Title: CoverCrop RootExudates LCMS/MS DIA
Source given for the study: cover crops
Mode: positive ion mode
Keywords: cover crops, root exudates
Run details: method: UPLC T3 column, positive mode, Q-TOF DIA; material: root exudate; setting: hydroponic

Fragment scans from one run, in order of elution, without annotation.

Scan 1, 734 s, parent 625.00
strong (>30%): 518.343 518.844 540.355 540.857 549.488 550.491
medium (5-30%): 100.076 201.047 242.248 279.094 443.337 496.328 519.346 522.598 541.359 562.369 562.869 583.392

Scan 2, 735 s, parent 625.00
strong (>30%): 279.094 518.343 518.845 540.356 540.857 549.488 550.492
medium (5-30%): 100.076 124.087 201.047 242.248 443.338 496.329 496.831 519.346 541.360 562.369 583.391

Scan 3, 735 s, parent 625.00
strong (>30%): 201.047 279.094 496.330 518.342 518.844 540.356 549.488 550.491
medium (5-30%): 100.076 124.087 133.088 242.248 443.339 496.830 519.345 522.598 540.857 583.391

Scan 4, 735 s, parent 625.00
strong (>30%): 496.329 518.342 549.488 550.491
medium (5-30%): 100.076 124.087 201.047 279.094 443.338 474.316 496.832 518.843 519.344 522.598 540.354 540.857 551.495 583.393

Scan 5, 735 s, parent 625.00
strong (>30%): 496.329 518.342 549.488 550.491
medium (5-30%): 100.076 124.087 133.086 201.047 207.033 279.094 443.338 474.317 474.817 496.831 497.333 518.844 519.348 540.357

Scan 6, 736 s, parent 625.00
strong (>30%): 496.329 549.488 550.491
medium (5-30%): 100.076 124.087 133.087 201.046 207.033 279.093 443.337 469.080 474.315 474.818 487.325 496.830 497.333 518.343 518.843

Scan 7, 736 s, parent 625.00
strong (>30%): 201.047 279.094 496.330 549.488 550.491
medium (5-30%): 100.076 124.087 207.034 271.148 301.077 443.339 474.317 474.818 487.324 496.831 518.342 518.844 551.495

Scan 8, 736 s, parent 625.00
strong (>30%): 549.488 550.491
medium (5-30%): 100.076 124.087 133.087 201.047 271.146 279.094 443.339 452.303 457.352 474.316 474.818 487.325 496.330 496.832 518.343 551.496

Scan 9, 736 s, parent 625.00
strong (>30%): 201.047 549.488 550.491
medium (5-30%): 100.076 124.088 133.086 271.146 279.093 383.204 443.338 452.303 457.350 474.316 474.817 487.364 496.329 496.831 551.496

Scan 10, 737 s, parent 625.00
strong (>30%): 549.488 550.491
medium (5-30%): 100.076 124.087 201.047 271.146 279.094 301.076 443.338 452.302 457.351 474.316 474.817 487.324 487.363 496.328 551.495 562.406

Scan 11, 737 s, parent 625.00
strong (>30%): 279.094 549.487 550.491
medium (5-30%): 100.076 124.087 133.085 201.046 271.147 301.076 443.338 452.302 452.805 474.316 474.817 487.326 487.360 551.493 562.406

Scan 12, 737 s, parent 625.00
strong (>30%): 549.487 550.491
medium (5-30%): 100.076 124.087 133.087 201.047 271.146 279.094 301.076 405.255 443.339 452.302 457.350 474.316 474.818 487.361 551.494 562.406

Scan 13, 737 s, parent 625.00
strong (>30%): 549.487 550.491
medium (5-30%): 100.076 124.087 133.087 201.047 271.146 279.093 383.205 399.307 443.338 452.303 457.350 474.315 487.324 487.364 551.495 562.407

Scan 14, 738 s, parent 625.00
strong (>30%): 549.488 550.491
medium (5-30%): 100.076 124.087 133.086 175.017 201.047 271.146 279.094 280.099 301.075 399.308 443.337 452.301 457.351 487.363 551.495 562.408

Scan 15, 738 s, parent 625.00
strong (>30%): 549.488 550.491
medium (5-30%): 100.076 124.087 133.086 175.015 194.116 196.998 201.047 271.147 279.094 280.097 301.076 421.247 443.338 457.349 487.362 551.495

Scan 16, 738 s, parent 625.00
strong (>30%): 175.016 549.487 550.491
medium (5-30%): 77.039 100.076 124.087 133.087 194.116 196.998 201.047 279.094 309.123 421.247 443.337 457.350 487.362 531.387 551.495

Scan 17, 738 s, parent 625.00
strong (>30%): 175.016 421.248 549.487 550.491
medium (5-30%): 77.039 100.076 124.088 133.086 194.116 196.998 201.047 279.094 309.123 422.251 443.338 457.350 487.359 551.494

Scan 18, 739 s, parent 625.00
strong (>30%): 175.015 421.247 549.487
medium (5-30%): 77.039 100.076 124.087 194.115 196.998 201.047 279.094 301.074 309.122 422.251 443.336 550.490 551.494 612.412 615.518

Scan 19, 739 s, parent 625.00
strong (>30%): 175.016 421.248 549.487
medium (5-30%): 77.039 100.076 124.087 194.115 196.998 201.047 279.093 309.123 422.251 443.337 550.490 551.495 612.412 615.518
weak (<5%): 133.086

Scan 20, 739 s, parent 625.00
strong (>30%): 175.016 421.248 549.487
medium (5-30%): 77.039 100.076 124.088 176.019 194.115 196.998 201.047 279.094 309.123 422.251 443.337 550.491 612.413 615.517
weak (<5%): 133.087

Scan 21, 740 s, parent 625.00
strong (>30%): 175.016 421.247 549.487
medium (5-30%): 77.039 100.076 124.087 133.086 176.019 194.115 196.998 201.046 279.093 309.123 422.251 443.337 550.491 612.411 615.517

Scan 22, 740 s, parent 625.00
strong (>30%): 175.016 421.248 549.488 550.491
medium (5-30%): 77.039 100.076 124.087 194.116 196.997 201.047 279.094 309.123 422.251 443.338 551.495 612.411 612.914 615.517

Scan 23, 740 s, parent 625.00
strong (>30%): 175.016 279.094 421.248 549.487 550.491
medium (5-30%): 77.039 100.076 124.088 133.086 196.998 201.047 301.077 309.122 443.336 487.363 612.413 612.914 615.518

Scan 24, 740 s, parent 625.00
strong (>30%): 175.015 549.487 550.491
medium (5-30%): 100.076 124.087 133.087 196.997 201.047 279.093 309.123 421.247 443.336 457.350 487.361 612.412 612.913 615.517 617.461

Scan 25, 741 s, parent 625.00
strong (>30%): 549.487 550.490
medium (5-30%): 100.076 124.087 133.086 175.016 201.047 279.094 383.204 421.248 443.336 485.380 487.363 551.494 612.411 612.913 613.413 617.459

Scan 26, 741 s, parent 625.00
strong (>30%): 279.094 549.488 550.491
medium (5-30%): 100.076 124.087 133.087 175.016 201.046 443.336 445.365 457.351 485.381 487.362 551.496 612.412 612.914 617.460 618.464

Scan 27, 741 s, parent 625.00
strong (>30%): 279.094 549.487 550.490 617.460
medium (5-30%): 100.076 124.087 133.086 201.047 443.335 445.364 485.383 487.362 551.494 573.433 612.412 612.914 613.413 618.462

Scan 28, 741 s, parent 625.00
strong (>30%): 549.488 550.492 617.460
medium (5-30%): 100.076 124.088 133.086 201.047 279.093 443.336 445.364 485.381 487.361 529.409 573.433 612.412 612.914 613.414 618.464

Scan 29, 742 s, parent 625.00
strong (>30%): 279.093 549.487 550.490 573.433 612.412 617.459
medium (5-30%): 100.076 124.087 133.086 201.046 443.334 445.364 529.407 550.627 574.436 612.913 613.414 618.463

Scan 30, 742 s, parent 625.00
strong (>30%): 100.076 201.047 279.094 549.489 550.493 573.435 612.413 617.461
medium (5-30%): 89.060 124.087 133.087 445.367 529.409 550.632 574.440 612.916 613.417 618.464

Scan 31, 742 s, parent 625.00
strong (>30%): 279.094 529.408 549.488 550.491 573.434 612.412 617.460
medium (5-30%): 100.076 124.087 201.046 443.336 445.365 485.381 550.628 574.438 612.914 613.417 618.463

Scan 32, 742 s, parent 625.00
strong (>30%): 201.046 279.094 529.407 549.487 550.490 573.434 612.412 617.460
medium (5-30%): 100.076 124.088 441.356 445.365 485.381 530.411 550.627 574.437 612.914 613.417

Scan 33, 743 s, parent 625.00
strong (>30%): 279.094 485.381 529.408 549.487 550.491 573.434 612.412
medium (5-30%): 100.076 201.047 397.328 441.354 445.364 530.411 550.627 574.437 612.914 613.415 617.460

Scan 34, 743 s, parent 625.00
strong (>30%): 201.047 279.094 441.355 485.381 529.408 549.487 550.491 573.434 612.412
medium (5-30%): 100.076 397.329 445.365 486.384 530.411 550.628 574.436 612.914 617.459

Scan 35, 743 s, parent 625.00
strong (>30%): 201.047 279.094 441.355 485.381 529.407 549.488 550.490 550.628 573.433 612.412 612.913
medium (5-30%): 100.076 397.328 445.365 486.385 530.410 551.632 613.416

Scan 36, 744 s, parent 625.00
strong (>30%): 201.047 279.094 441.355 485.382 529.408 549.487 550.491 550.628 612.413 612.914
medium (5-30%): 100.076 397.329 442.359 445.365 486.385 530.412 551.632 573.434

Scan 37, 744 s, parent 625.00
strong (>30%): 441.354 485.381 529.407 549.487 550.628 551.631 612.412
medium (5-30%): 100.076 201.047 279.093 397.328 442.358 445.364 486.385 530.412 550.491 612.914 613.414

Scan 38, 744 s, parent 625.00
strong (>30%): 549.488 550.628 551.632
medium (5-30%): 100.076 201.047 279.094 397.329 441.354 442.359 445.365 485.381 486.384 529.407 550.491 552.635 612.412 612.914 613.416

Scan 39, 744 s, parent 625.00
strong (>30%): 550.628 551.632
medium (5-30%): 201.047 279.094 397.329 441.354 445.365 485.381 549.488 550.492 552.636 612.412 612.914
weak (<5%): 100.076 124.087 443.335 471.237 529.408

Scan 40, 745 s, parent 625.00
strong (>30%): 550.628 551.631
medium (5-30%): 201.047 279.093 441.354 445.365 471.237 485.381 549.487 550.490 552.634 612.412 612.914
weak (<5%): 100.076 124.088 397.330 443.336 550.866

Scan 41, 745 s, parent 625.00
strong (>30%): 550.628 551.631
medium (5-30%): 201.046 279.094 445.364 471.236 549.487 550.491 552.634 612.413
weak (<5%): 100.076 124.087 437.302 441.356 485.380 550.865 575.499 612.914

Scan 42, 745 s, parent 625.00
strong (>30%): 550.629 551.632
medium (5-30%): 201.047 279.094 445.365 471.236 549.488 550.491 552.635
weak (<5%): 100.076 124.087 301.075 437.302 443.336 550.866 575.501 612.411 612.913

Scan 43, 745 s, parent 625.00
strong (>30%): 550.628 551.632
medium (5-30%): 201.047 279.094 445.364 471.236 549.488 550.491 552.635 612.412
weak (<5%): 100.076 124.087 301.077 437.303 443.334 550.866 575.500 612.914

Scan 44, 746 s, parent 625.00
strong (>30%): 550.629 551.632
medium (5-30%): 201.047 279.094 445.366 471.236 549.488 550.491 552.635 612.412
weak (<5%): 100.076 124.087 256.264 443.335 446.369 550.866 575.498 612.915

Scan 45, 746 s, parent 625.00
strong (>30%): 550.628 551.631
medium (5-30%): 201.047 256.264 279.094 445.365 471.236 549.487 550.491 552.635 612.413 612.914
weak (<5%): 100.076 124.087 443.335 446.368 550.866 575.500

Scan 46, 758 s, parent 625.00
strong (>30%): 201.047 256.264 279.093 338.342 355.070 371.101 549.488 550.490 575.503
medium (5-30%): 100.076 124.087 207.033 267.000 281.051 341.019 356.072 443.335 550.628

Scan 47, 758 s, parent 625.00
strong (>30%): 201.047 256.264 267.000 279.094 355.070 356.071 371.101 549.488 550.492 575.503
medium (5-30%): 100.076 124.087 207.033 223.064 281.051 338.342 341.019 550.629

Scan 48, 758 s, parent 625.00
strong (>30%): 201.047 207.032 266.999 279.094 281.052 355.070 356.071 371.102 549.488 575.504
medium (5-30%): 100.076 124.087 223.064 341.018 357.069 372.103 550.491 550.629

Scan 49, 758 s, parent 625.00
strong (>30%): 201.046 266.999 279.094 281.051 355.070 356.071 371.102 549.488
medium (5-30%): 100.076 124.087 207.033 223.064 341.017 357.069 372.102 443.333 550.491 575.502

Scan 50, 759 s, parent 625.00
strong (>30%): 201.047 267.000 279.094 281.052 355.070 356.071 371.102 549.488
medium (5-30%): 100.076 124.088 207.033 223.065 341.018 357.069 372.103 550.491 550.629 575.504

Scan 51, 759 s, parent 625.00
strong (>30%): 201.047 207.033 267.000 279.094 281.052 355.070 356.071 371.102 549.488 575.503
medium (5-30%): 100.076 124.088 223.064 341.018 357.068 372.103 550.493 550.629

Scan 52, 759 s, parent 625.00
strong (>30%): 201.047 207.032 266.999 279.094 281.051 355.070 356.072 371.101 549.488 575.502
medium (5-30%): 100.076 124.087 223.064 341.018 357.068 372.102 443.336 550.491

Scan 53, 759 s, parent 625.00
strong (>30%): 100.076 201.047 207.034 267.000 279.094 338.342 355.070 371.102 549.488 550.492 575.502
medium (5-30%): 135.117 223.064 281.052 303.305 321.317 341.019 356.070

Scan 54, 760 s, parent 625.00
strong (>30%): 95.086 97.102 100.076 121.101 135.117 201.047 279.094 303.306 321.316 338.343 355.070 549.487
medium (5-30%): 83.086 109.102 149.133 339.347 371.102 575.504

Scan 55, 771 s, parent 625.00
strong (>30%): 100.076 201.046 279.094 549.488 620.410 620.911
medium (5-30%): 124.087 133.086 280.097 312.327 413.324 443.335 487.360 495.334 550.491 575.503 598.396 621.415

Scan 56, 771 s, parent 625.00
strong (>30%): 201.047 279.094 620.410 620.911
medium (5-30%): 100.076 124.087 133.086 312.326 413.325 443.335 457.353 487.361 549.488 550.491 575.502 598.398 598.901 621.415

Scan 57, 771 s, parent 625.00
strong (>30%): 279.094 620.410 620.912
medium (5-30%): 100.076 124.087 133.086 201.047 413.325 443.335 487.361 495.333 549.487 550.493 575.502 598.397 598.899 621.414 621.914

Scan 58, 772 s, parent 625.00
strong (>30%): 620.410 620.912
medium (5-30%): 100.076 124.087 133.086 201.047 279.094 443.336 487.362 549.488 575.504 598.397 598.899 599.401 621.414 621.915
weak (<5%): 457.351 550.492

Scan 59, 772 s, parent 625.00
strong (>30%): 598.397 620.410 620.912
medium (5-30%): 100.076 124.088 133.087 201.047 279.094 443.335 549.487 575.503 576.385 598.899 599.399 621.414 621.916
weak (<5%): 280.098 487.363

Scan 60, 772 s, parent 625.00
strong (>30%): 598.398 598.900 620.411 620.912
medium (5-30%): 100.076 124.087 133.086 201.047 279.094 443.334 549.490 575.504 576.387 576.885 599.401 621.414 621.915
weak (<5%): 550.491

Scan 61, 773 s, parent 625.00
strong (>30%): 598.397 598.898 620.410 620.911
medium (5-30%): 100.076 124.087 133.086 201.047 279.094 443.335 549.487 575.503 576.384 576.885 599.401 599.900 621.413 621.915

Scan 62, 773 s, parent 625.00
strong (>30%): 576.384 598.397 598.898 620.410 620.911
medium (5-30%): 100.076 133.086 201.047 279.094 443.335 549.487 575.503 576.886 577.388 599.401 599.902 606.385 621.414

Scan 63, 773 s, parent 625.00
strong (>30%): 576.384 598.397 598.899 620.410 620.912
medium (5-30%): 100.076 133.086 201.046 279.094 417.371 443.335 549.487 554.370 575.502 576.886 577.386 599.401 621.415

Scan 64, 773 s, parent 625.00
strong (>30%): 576.384 576.885 598.397 598.898 620.410
medium (5-30%): 100.076 201.046 279.094 417.371 443.335 549.487 554.371 554.873 575.503 577.388 599.401 620.912 621.414

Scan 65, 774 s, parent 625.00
strong (>30%): 201.047 279.094 576.383 576.886 598.397 598.898
medium (5-30%): 100.076 124.086 133.086 443.333 549.487 554.371 554.871 575.503 577.387 599.401 620.410 620.911

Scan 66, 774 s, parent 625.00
strong (>30%): 554.370 576.384 576.885 598.397 598.899
medium (5-30%): 100.076 124.087 133.087 201.047 279.094 443.333 549.487 554.873 555.373 575.503 577.387 599.401 620.412

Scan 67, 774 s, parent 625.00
strong (>30%): 201.047 554.370 554.871 576.383 576.885 598.396
medium (5-30%): 100.076 124.087 279.093 417.371 443.334 532.358 549.486 555.374 575.503 577.386 598.899 599.401

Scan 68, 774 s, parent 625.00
strong (>30%): 201.047 279.094 554.371 554.873 576.384 576.885
medium (5-30%): 100.076 124.087 417.371 443.335 532.358 532.859 549.488 555.375 575.503 577.387 598.398 598.899

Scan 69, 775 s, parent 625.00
strong (>30%): 201.047 279.094 554.371 554.872 576.384 576.886
medium (5-30%): 100.076 124.087 133.086 417.370 532.357 532.860 549.488 555.374 575.504 577.387 598.396 598.900

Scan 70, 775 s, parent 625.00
strong (>30%): 201.047 279.094 532.358 554.370 554.873 576.384 576.886
medium (5-30%): 100.076 124.087 417.370 443.334 487.363 532.859 533.360 549.488 555.374 575.504 577.387

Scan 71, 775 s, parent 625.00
strong (>30%): 201.047 279.094 532.358 532.860 554.371 554.872 576.384
medium (5-30%): 100.076 124.087 133.086 417.372 443.334 510.346 533.360 549.489 555.374 575.502 576.884

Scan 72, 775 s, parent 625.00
strong (>30%): 100.076 201.046 279.094 532.357 532.859 554.370 554.872
medium (5-30%): 124.087 413.324 417.370 443.334 510.345 533.362 549.487 555.374 575.504 576.383 576.884

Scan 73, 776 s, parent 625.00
strong (>30%): 100.076 201.047 279.094 510.344 532.358 532.859 554.370 554.872
medium (5-30%): 124.087 413.323 417.371 443.336 487.360 510.846 533.362 549.488 555.372 575.504

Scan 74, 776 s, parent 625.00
strong (>30%): 100.076 201.047 279.094 510.345 532.358 532.860 554.371
medium (5-30%): 124.087 326.342 413.324 417.371 443.335 487.361 510.846 533.361 549.488 554.872 575.503
